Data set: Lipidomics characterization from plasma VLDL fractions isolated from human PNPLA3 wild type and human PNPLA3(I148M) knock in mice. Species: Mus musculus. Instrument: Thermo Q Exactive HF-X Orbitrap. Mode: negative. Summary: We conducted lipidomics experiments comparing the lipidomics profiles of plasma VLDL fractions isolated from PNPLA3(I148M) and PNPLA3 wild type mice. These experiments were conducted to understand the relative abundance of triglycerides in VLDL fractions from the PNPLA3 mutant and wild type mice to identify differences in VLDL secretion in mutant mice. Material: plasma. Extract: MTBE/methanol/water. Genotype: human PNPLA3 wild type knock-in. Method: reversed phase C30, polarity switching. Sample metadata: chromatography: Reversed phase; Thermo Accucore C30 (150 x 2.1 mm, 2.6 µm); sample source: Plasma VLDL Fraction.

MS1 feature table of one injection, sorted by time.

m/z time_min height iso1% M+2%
316.961 4.06 5.0e4 - -
249.008 4.08 1.6e5 - -
634.881 4.08 4.9e4 - -
225.795 4.09 4.4e4 - -
362.876 4.11 6.0e4 - -
242.176 4.11 5.5e4 - -
316.096 4.11 5.5e4 - -
390.822 4.14 5.9e4 - -
569.868 4.15 5.7e4 - -
470.913 4.17 6.2e4 - -
584.841 4.17 5.7e4 - -
369.878 4.18 1.5e5 - -
522.910 4.18 7.1e4 - -
548.883 4.18 5.8e4 - -
262.989 4.18 5.4e4 - -
236.930 4.20 9.0e4 - -
844.948 4.20 7.0e4 - -
224.803 4.20 4.8e4 - -
224.946 4.21 1.0e5 - -
249.116 4.21 6.6e4 - -
504.879 4.24 5.7e4 - -
248.829 4.26 8.4e4 - -
556.871 4.26 5.9e4 - -
272.899 4.26 5.5e4 - -
362.876 4.27 5.7e4 - -
250.981 4.29 7.7e4 - -
616.870 4.29 6.7e4 - -
460.892 4.29 5.2e4 - -
638.813 4.30 4.9e4 - -
348.882 4.32 6.5e4 - -
304.914 4.32 5.6e4 - -
490.858 4.32 5.4e4 - -
244.114 4.32 5.3e4 - -
338.271 4.33 1.7e5 - -
235.919 4.33 5.9e4 - -
494.853 4.33 5.8e4 - -
554.939 4.35 5.4e4 - -
569.868 4.35 5.4e4 - -
247.795 4.38 6.1e4 - -
229.008 4.39 6.2e4 - -
632.884 4.39 4.8e4 - -
248.730 4.41 9.3e4 - -
371.876 4.44 6.9e4 - -
346.884 4.45 6.5e4 - -
534.867 4.45 4.8e4 - -
380.931 4.47 7.8e4 - -
371.119 4.47 5.6e4 - -
590.897 4.50 7.4e4 - -
301.527 4.51 5.6e4 - -
576.883 4.51 4.8e4 - -
573.891 4.52 5.3e4 - -
312.920 4.54 5.2e4 - -
250.980 4.55 8.8e4 - -
602.853 4.55 7.9e4 - -
326.270 4.57 1.1e5 - -
621.867 4.57 5.7e4 - -
542.853 4.58 7.6e4 - -
229.051 4.58 7.1e4 - -
636.877 4.58 5.9e4 - -
248.827 4.60 7.5e4 - -
224.944 4.61 8.6e4 - -
572.821 4.61 5.0e4 - -
480.960 4.64 7.8e4 - -
222.898 4.64 5.3e4 - -
244.055 4.64 4.9e4 - -
285.909 4.66 6.9e4 - -
224.803 4.66 6.2e4 - -
204.956 4.67 4.5e4 - -
484.955 4.69 1.2e5 - -
235.919 4.69 6.7e4 - -
588.836 4.69 4.8e4 - -
221.801 4.72 7.3e4 - -
249.120 4.72 6.1e4 - -
486.952 4.73 8.7e4 - -
250.980 4.73 6.0e4 - -
508.868 4.73 5.7e4 - -
544.847 4.73 5.5e4 - -
242.176 4.75 5.7e4 - -
349.873 4.76 7.5e4 - -
426.886 4.76 6.5e4 - -
212.979 4.76 6.4e4 - -
346.885 4.76 6.4e4 - -
316.096 4.76 5.2e4 - -
494.853 4.76 4.8e4 - -
219.098 4.78 6.3e4 - -
452.923 4.79 6.8e4 - -
514.894 4.81 5.7e4 - -
224.940 4.82 1.1e5 - -
229.051 4.82 7.4e4 - -
371.119 4.82 6.0e4 - -
548.883 4.84 4.6e4 - -
576.882 4.85 6.4e4 - -
480.961 4.85 6.2e4 - -
554.939 4.85 5.0e4 - -
243.060 4.85 4.4e4 - -
490.858 4.87 7.6e4 - -
229.008 4.87 6.1e4 - -
590.898 4.88 7.4e4 - -
348.857 4.88 6.9e4 - -
244.114 4.88 5.5e4 - -
384.948 4.91 4.7e4 - -
568.362 4.93 8.4e4 - -
249.215 4.94 6.1e4 - -
503.907 4.96 6.5e4 - -
224.803 4.96 4.9e4 - -
574.819 4.97 4.8e4 - -
230.956 5.00 8.6e4 - -
392.820 5.01 7.2e4 - -
301.525 5.01 6.0e4 - -
227.906 5.01 5.7e4 - -
471.943 5.01 5.1e4 - -
204.957 5.01 4.6e4 - -
249.117 5.03 7.7e4 - -
690.784 5.03 4.9e4 - -
508.870 5.03 4.8e4 - -
480.960 5.04 6.4e4 - -
508.893 5.06 7.9e4 - -
212.979 5.06 7.2e4 - -
668.842 5.06 5.7e4 - -
304.914 5.06 5.1e4 - -
548.949 5.06 5.0e4 - -
348.882 5.07 6.8e4 - -
357.905 5.07 6.4e4 - -
346.997 5.09 8.5e4 - -
249.964 5.09 6.0e4 - -
311.169 5.10 7.6e4 - -
534.931 5.12 7.6e4 - -
212.965 5.12 6.4e4 - -
380.931 5.13 4.8e4 - -
514.894 5.15 6.7e4 - -
239.903 5.15 5.1e4 - -
224.942 5.16 1.2e5 - -
844.948 5.18 7.2e4 - -
534.867 5.18 5.5e4 - -
486.952 5.19 6.6e4 - -
584.841 5.19 5.4e4 - -
570.825 5.19 4.4e4 - -
212.911 5.21 4.5e4 - -
573.891 5.22 5.2e4 - -
250.160 5.24 8.2e4 - -
634.881 5.25 7.2e4 - -
247.795 5.25 6.6e4 - -
229.008 5.27 5.9e4 - -
508.870 5.27 5.8e4 - -
349.873 5.28 6.1e4 - -
236.930 5.30 1.3e5 - -
616.870 5.30 7.3e4 - -
235.919 5.30 5.8e4 - -
248.830 5.31 8.4e4 - -
556.871 5.31 8.2e4 - -
371.119 5.31 7.7e4 - -
590.898 5.31 6.6e4 - -
348.858 5.31 5.7e4 - -
550.945 5.33 1.0e5 - -
640.810 5.33 9.0e4 - -
249.120 5.33 6.6e4 - -
632.883 5.33 6.5e4 - -
301.527 5.33 4.9e4 - -
636.877 5.34 4.6e4 - -
552.942 5.36 1.0e5 - -
357.905 5.36 6.9e4 - -
219.098 5.37 6.8e4 - -
393.944 5.37 4.5e4 - -
522.910 5.39 6.5e4 - -
544.848 5.40 4.4e4 - -
480.960 5.42 6.3e4 - -
248.949 5.43 1.8e5 - -
456.898 5.45 7.2e4 - -
249.214 5.46 8.5e4 - -
251.092 5.46 6.8e4 - -
371.876 5.46 5.5e4 - -
230.042 5.48 5.7e4 - -
224.937 5.49 1.2e5 - -
472.911 5.49 6.9e4 - -
212.979 5.49 6.5e4 - -
576.883 5.50 6.8e4 - -
844.949 5.50 6.6e4 - -
548.882 5.50 5.1e4 - -
376.068 5.50 5.0e4 - -
204.957 5.50 4.6e4 - -
301.524 5.52 5.4e4 - -
243.060 5.52 4.8e4 - -
227.907 5.52 4.7e4 - -
490.858 5.53 6.9e4 - -
587.908 5.53 5.6e4 - -
584.841 5.53 4.7e4 - -
201.099 5.53 4.6e4 - -
572.822 5.53 4.6e4 - -
248.730 5.55 9.5e4 - -
249.118 5.55 8.7e4 - -
304.914 5.56 5.3e4 - -
380.931 5.56 4.9e4 - -
598.922 5.56 4.5e4 - -
346.860 5.58 7.8e4 - -
348.858 5.59 8.5e4 - -
346.884 5.59 7.5e4 - -
262.989 5.59 7.0e4 - -
235.919 5.59 6.6e4 - -
480.960 5.59 4.7e4 - -
540.924 5.61 6.5e4 - -
